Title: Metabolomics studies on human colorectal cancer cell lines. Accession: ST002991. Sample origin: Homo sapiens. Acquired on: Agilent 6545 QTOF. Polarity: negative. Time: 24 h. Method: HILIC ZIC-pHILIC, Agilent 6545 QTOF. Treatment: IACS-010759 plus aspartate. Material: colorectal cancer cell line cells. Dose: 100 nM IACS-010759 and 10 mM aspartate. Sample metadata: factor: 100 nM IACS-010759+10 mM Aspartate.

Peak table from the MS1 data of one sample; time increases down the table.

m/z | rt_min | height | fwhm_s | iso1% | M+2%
199.954 | 28.77 | 3.7e3 | 11 | - | -
848.770 | 28.77 | 3.7e3 | 3 | - | -
561.857 | 28.77 | 3.7e3 | 4 | - | -
908.744 | 28.77 | 3.6e3 | 4 | - | -
959.729 | 28.77 | 3.6e3 | 3 | - | -
214.931 | 28.77 | 3.5e3 | 6 | - | -
900.757 | 28.77 | 3.3e3 | 3 | - | -
786.763 | 28.77 | 3.2e3 | 3 | - | -
647.820 | 28.77 | 3.2e3 | 5 | - | -
132.937 | 28.77 | 3.0e3 | 10 | - | -
743.800 | 28.77 | 2.8e3 | 4 | - | -
604.839 | 28.77 | 2.7e3 | 6 | - | -
317.892 | 28.77 | 2.7e3 | 6 | - | -
200.954 | 28.77 | 2.6e3 | 7 | - | -
907.747 | 28.77 | 2.6e3 | 3 | - | -
664.777 | 28.77 | 2.6e3 | 3 | - | -
371.866 | 28.79 | 9.3e3 | 6 | - | -
544.844 | 28.79 | 8.8e3 | 6 | 47 | 32
115.934 | 28.79 | 6.9e3 | 7 | - | -
214.914 | 28.79 | 6.4e3 | 32 | - | -
132.923 | 28.79 | 5.9e3 | 9 | - | -
543.848 | 28.79 | 5.8e3 | 5 | - | -
379.907 | 28.79 | 5.5e3 | 6 | - | -
604.811 | 28.79 | 5.2e3 | 5 | 61 | -
544.871 | 28.79 | 4.8e3 | 6 | - | -
442.894 | 28.79 | 4.6e3 | 6 | - | -
288.876 | 28.79 | 3.2e3 | 5 | - | -
100.934 | 28.80 | 6.5e3 | 8 | - | -
86.012 | 28.80 | 2.9e3 | 27 | - | -
178.926 | 28.80 | 2.7e3 | 4 | - | -
366.925 | 28.80 | 2.4e3 | 7 | - | -
302.928 | 28.81 | 7.6e3 | 9 | - | -
251.048 | 28.81 | 6.2e3 | 9 | - | -
301.932 | 28.81 | 3.9e3 | 8 | - | -
248.079 | 28.81 | 3.5e3 | 4 | - | -
100.946 | 28.81 | 3.2e3 | 7 | - | -
163.051 | 28.81 | 3.0e3 | 43 | - | -
342.024 | 28.82 | 2.3e3 | 5 | - | -
242.960 | 28.83 | 1.1e4 | 13 | - | -
242.979 | 28.83 | 5.5e3 | 22 | - | -
